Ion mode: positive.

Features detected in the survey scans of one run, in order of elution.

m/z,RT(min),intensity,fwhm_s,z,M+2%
681.700,17.40,1.7e1,6,-,-
698.226,17.41,4.9e1,4,-,-
623.626,17.41,3.6e1,4,-,-
607.594,17.41,3.3e1,3,-,-
670.630,17.41,3.1e1,3,-,-
567.575,17.41,3.1e1,4,-,-
773.796,17.41,2.4e1,7,-,-
521.478,17.41,2.1e1,6,-,-
667.687,17.41,1.5e1,3,-,-
609.620,17.42,4.1e1,6,-,-
497.484,17.42,1.7e1,3,-,-
1023.674,17.42,1.4e1,3,-,-
433.335,17.42,1.4e1,8,-,-
1021.648,17.43,5.1e1,6,-,-
676.668,17.43,4.5e1,6,-,-
602.572,17.43,3.9e1,6,-,-
628.582,17.43,3.9e1,12,-,-
525.511,17.43,2.7e1,5,-,-
537.521,17.43,2.6e1,16,-,-
523.495,17.43,2.4e1,10,-,-
720.732,17.43,2.3e1,5,-,-
257.139,17.43,2.2e1,10,-,-
601.548,17.43,2.1e1,4,-,-
571.488,17.43,1.9e1,3,-,-
581.583,17.44,3.9e1,9,-,-
605.586,17.44,3.6e1,17,-,-
510.506,17.44,3.3e1,3,-,-
577.547,17.44,3.2e1,3,-,-
665.677,17.44,2.8e1,13,-,-
770.846,17.44,2.3e1,8,-,-
689.672,17.44,2.1e1,4,-,-
613.531,17.44,2.0e1,6,-,-
573.511,17.44,1.8e1,3,-,-
633.619,17.45,3.3e1,11,-,-
586.529,17.45,2.8e1,7,-,-
589.550,17.45,2.6e1,18,-,-
700.222,17.45,2.4e1,7,-,-
518.465,17.45,2.1e1,3,-,-
555.562,17.45,1.9e1,5,-,-
519.462,17.45,1.4e1,6,-,-
870.785,17.45,1.2e1,8,-,-
149.930,17.45,1.0e1,3,-,-
413.266,17.45,5.1e1,4,-,-
560.511,17.45,4.1e1,5,-,-
593.588,17.45,4.1e1,4,-,-
455.315,17.45,3.0e1,4,-,-
563.542,17.45,2.4e1,12,-,-
640.676,17.45,2.0e1,6,-,-
708.734,17.45,1.8e1,4,-,-
507.471,17.45,1.5e1,5,-,-
565.550,17.46,3.7e1,6,-,-
642.594,17.46,2.9e1,12,-,-
509.481,17.46,1.3e1,5,-,-
796.790,17.46,1.2e1,7,-,-
469.927,17.47,4.6e1,10,-,-
637.648,17.47,3.2e1,4,-,-
520.478,17.47,2.5e1,8,-,-
559.493,17.47,1.9e1,2,-,-
543.445,17.47,1.3e1,5,-,-
692.710,17.48,4.5e1,6,-,-
611.634,17.48,4.2e1,4,-,-
570.596,17.48,3.4e1,9,-,-
700.677,17.48,3.3e1,4,-,-
605.893,17.48,3.1e1,3,-,-
640.570,17.48,2.5e1,6,-,-
494.462,17.48,2.5e1,8,-,-
658.628,17.49,4.4e1,15,-,-
609.613,17.49,3.4e1,5,-,-
553.552,17.49,2.9e1,8,-,-
561.502,17.49,2.1e1,3,-,-
782.748,17.49,1.0e1,2,-,-
666.676,17.50,3.5e1,9,-,-
569.580,17.50,2.6e1,7,-,-
563.527,17.50,2.5e1,3,-,-
529.424,17.50,1.7e1,3,-,-
554.561,17.50,4.4e1,9,-,-
678.683,17.50,4.1e1,4,-,-
534.502,17.50,3.4e1,12,-,-
498.905,17.50,3.2e1,16,-,-
603.565,17.50,3.2e1,7,-,-
734.790,17.50,3.1e1,6,-,-
651.672,17.50,3.1e1,8,-,-
706.723,17.50,2.9e1,4,-,-
716.707,17.50,2.5e1,5,-,-
629.583,17.50,2.2e1,11,-,-
615.559,17.50,2.2e1,5,-,-
1221.752,17.50,1.8e1,5,-,-
530.469,17.50,1.7e1,3,-,-
583.494,17.50,1.2e1,6,-,-
497.479,17.50,1.1e1,6,-,-
607.600,17.51,4.1e1,5,-,-
526.531,17.51,3.4e1,13,-,-
551.533,17.51,3.2e1,12,-,-
704.696,17.51,3.0e1,7,-,-
679.695,17.51,2.1e1,8,-,-
482.468,17.51,1.7e1,11,-,-
504.449,17.51,1.7e1,8,-,-
644.899,17.51,1.6e1,10,-,-
877.838,17.51,1.6e1,7,-,-
490.435,17.51,1.5e1,6,-,-
